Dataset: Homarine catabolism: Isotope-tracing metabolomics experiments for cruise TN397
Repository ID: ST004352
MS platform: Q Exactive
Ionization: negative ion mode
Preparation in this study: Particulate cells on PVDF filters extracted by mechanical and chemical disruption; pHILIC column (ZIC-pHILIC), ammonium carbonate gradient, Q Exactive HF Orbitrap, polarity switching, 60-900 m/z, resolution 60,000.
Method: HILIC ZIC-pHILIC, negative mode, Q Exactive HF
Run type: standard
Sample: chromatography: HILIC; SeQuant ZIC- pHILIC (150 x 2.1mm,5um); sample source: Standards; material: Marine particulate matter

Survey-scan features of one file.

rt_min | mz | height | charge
3.19 | 119.0479 | 6.1e4 | -
3.19 | 206.0466 | 4.8e4 | -
3.19 | 122.0544 | 4.6e4 | -
3.19 | 141.0662 | 3.9e4 | -
3.21 | 123.0112 | 3.4e5 | -
3.22 | 134.0545 | 4.2e4 | -
3.24 | 135.9701 | 8.0e4 | -
3.25 | 170.9964 | 7.4e4 | -
3.25 | 221.1548 | 6.3e4 | -
3.25 | 175.0984 | 4.7e4 | -
3.28 | 61.0039 | 8.0e4 | -
3.28 | 473.2831 | 5.9e4 | -
3.30 | 136.9906 | 1.1e5 | -
3.30 | 189.0892 | 5.3e4 | -
3.31 | 126.0300 | 5.0e4 | -
3.33 | 114.9353 | 6.4e4 | -
3.34 | 61.0042 | 5.2e4 | -
3.36 | 76.9869 | 4.3e5 | -
3.37 | 213.0736 | 6.7e4 | -
3.42 | 124.0589 | 4.5e4 | -
3.46 | 117.0197 | 1.3e5 | -
3.46 | 227.1052 | 8.2e4 | -
3.46 | 152.0380 | 7.7e4 | -
3.46 | 123.5224 | 3.9e4 | -
3.48 | 131.0435 | 6.2e4 | -
3.48 | 199.1702 | 4.8e4 | -
3.48 | 132.0307 | 4.8e4 | -
3.51 | 128.0344 | 5.1e4 | -
3.54 | 61.0012 | 3.7e5 | -
3.54 | 117.0194 | 1.2e5 | -
3.54 | 61.0359 | 1.1e5 | -
3.55 | 211.0583 | 2.3e5 | -
3.55 | 149.0594 | 1.6e5 | -
3.55 | 167.0570 | 1.6e5 | -
3.55 | 135.9702 | 1.0e5 | -
3.55 | 239.1402 | 7.0e4 | -
3.57 | 133.0388 | 2.2e5 | -
3.57 | 90.9703 | 6.1e4 | -
3.57 | 135.0079 | 4.9e4 | -
3.60 | 101.0234 | 2.5e5 | -
